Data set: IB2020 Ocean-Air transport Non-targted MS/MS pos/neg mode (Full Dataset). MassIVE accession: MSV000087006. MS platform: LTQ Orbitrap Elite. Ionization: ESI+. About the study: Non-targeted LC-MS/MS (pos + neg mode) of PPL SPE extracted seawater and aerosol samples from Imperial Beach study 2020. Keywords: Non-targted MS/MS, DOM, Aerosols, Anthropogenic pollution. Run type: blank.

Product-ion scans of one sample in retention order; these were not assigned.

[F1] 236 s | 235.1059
tall (> 50 %)	235.1061; 151.0386
medium (15–50 %)	111.0533
short (≤ 15 %)	229.9285; 131.9747

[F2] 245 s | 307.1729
tall (> 50 %)	307.1727; 185.1361
short (≤ 15 %)	186.1395

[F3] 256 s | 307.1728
tall (> 50 %)	307.1727; 185.1362
short (≤ 15 %)	186.1395

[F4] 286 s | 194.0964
tall (> 50 %)	194.0952
short (≤ 15 %)	188.9231; 170.9728; 170.9433; 162.1868; 156.9561; 149.0588; 147.9573; 141.9699; 135.0441

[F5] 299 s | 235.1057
tall (> 50 %)	235.1055; 151.0385
medium (15–50 %)	111.0531
short (≤ 15 %)	229.9285; 131.9739

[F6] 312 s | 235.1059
tall (> 50 %)	235.1058
medium (15–50 %)	151.0387; 111.0533
short (≤ 15 %)	131.9740

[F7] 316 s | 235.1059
tall (> 50 %)	235.1060
medium (15–50 %)	151.0387; 111.0534
short (≤ 15 %)	229.9300; 131.9748; 113.9643

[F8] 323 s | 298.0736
tall (> 50 %)	275.0569
medium (15–50 %)	293.0692
short (≤ 15 %)	298.0761; 274.2292; 257.0486; 246.8840; 202.7594; 198.8632; 182.1377; 66.9673

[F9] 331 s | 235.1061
tall (> 50 %)	235.1060
medium (15–50 %)	151.0388; 111.0534
short (≤ 15 %)	229.9294; 131.9742

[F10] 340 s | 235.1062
tall (> 50 %)	235.1061
medium (15–50 %)	151.0387; 111.0534
short (≤ 15 %)	131.9743

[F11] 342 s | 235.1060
tall (> 50 %)	235.1061; 151.0388
medium (15–50 %)	111.0534
short (≤ 15 %)	229.9276

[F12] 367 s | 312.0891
tall (> 50 %)	289.0726
medium (15–50 %)	307.0833; 271.0615
short (≤ 15 %)	312.0882; 300.7663; 281.0412; 253.0507; 248.9986; 225.8078; 63.9198; 54.9580

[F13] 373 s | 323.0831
tall (> 50 %)	323.0824
short (≤ 15 %)	296.0701; 261.2665; 140.8916; 114.9723; 97.9346; 94.0966; 69.0706; 56.0206

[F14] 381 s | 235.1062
tall (> 50 %)	235.1061
medium (15–50 %)	151.0386; 111.0533
short (≤ 15 %)	131.9736

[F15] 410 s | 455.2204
tall (> 50 %)	455.2248
medium (15–50 %)	267.1209; 211.0935
short (≤ 15 %)	427.6695; 359.3230; 156.9608; 122.0021; 98.8544; 71.9904; 53.0509

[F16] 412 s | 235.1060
tall (> 50 %)	235.1062
medium (15–50 %)	151.0388; 111.0534
short (≤ 15 %)	131.9744

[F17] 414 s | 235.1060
tall (> 50 %)	235.1059; 151.0386
medium (15–50 %)	111.0533
short (≤ 15 %)	207.0540; 113.9637

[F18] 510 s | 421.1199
tall (> 50 %)	416.1186; 398.1075; 393.1024
medium (15–50 %)	375.0926
short (≤ 15 %)	421.1219; 405.1915; 380.0962; 365.3608; 351.1572; 261.3162; 206.9483; 142.1005; 120.8743; 101.1193; 60.9954; 59.9188

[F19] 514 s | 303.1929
tall (> 50 %)	303.1904
short (≤ 15 %)	287.0173; 231.0829; 195.2225; 182.8351; 110.0195; 97.9407

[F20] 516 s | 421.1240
tall (> 50 %)	398.1076; 393.1021
medium (15–50 %)	416.1188; 375.0925
short (≤ 15 %)	380.0967; 355.0625

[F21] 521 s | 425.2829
tall (> 50 %)	425.2866
medium (15–50 %)	215.0884
short (≤ 15 %)	421.4727; 295.1499; 275.0946; 217.1038; 137.0567; 123.0408; 69.0444

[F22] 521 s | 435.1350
tall (> 50 %)	430.1328; 412.1229; 407.1177
medium (15–50 %)	435.1396; 389.1064
short (≤ 15 %)	394.1077; 371.0998; 369.0798; 313.0186; 302.9984; 299.0036; 284.9872

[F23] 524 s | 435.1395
tall (> 50 %)	430.1335; 412.1227; 407.1180
medium (15–50 %)	389.1079
short (≤ 15 %)	435.1421; 394.1116; 369.0806; 341.0488; 288.9820; 270.9704

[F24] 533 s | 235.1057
tall (> 50 %)	235.1057; 151.0388
medium (15–50 %)	111.0533
short (≤ 15 %)	152.0420

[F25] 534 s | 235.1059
tall (> 50 %)	235.1057
medium (15–50 %)	151.0388; 111.0533

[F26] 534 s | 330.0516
tall (> 50 %)	325.0461; 307.0356
medium (15–50 %)	330.0514

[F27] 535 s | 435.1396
tall (> 50 %)	430.1340; 412.1232
medium (15–50 %)	413.1260; 407.1182; 389.1072
short (≤ 15 %)	435.1390; 431.1363; 408.1209; 394.1114

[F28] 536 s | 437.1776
tall (> 50 %)	432.1334; 414.1227
medium (15–50 %)	409.1170; 334.1668; 233.0830
short (≤ 15 %)	408.1195; 396.1095; 391.1056; 274.1221; 246.0912; 232.0755; 219.0674; 191.0361

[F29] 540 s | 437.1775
tall (> 50 %)	432.1331; 414.1209; 409.1169
medium (15–50 %)	232.0752; 219.0675; 218.0597
short (≤ 15 %)	408.1188; 391.1057; 371.0792; 353.0682; 313.0405; 311.0240; 299.0236; 274.1218; 273.1146; 235.0625; 233.0831; 231.0674

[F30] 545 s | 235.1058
tall (> 50 %)	235.1055
medium (15–50 %)	151.0386; 111.0532
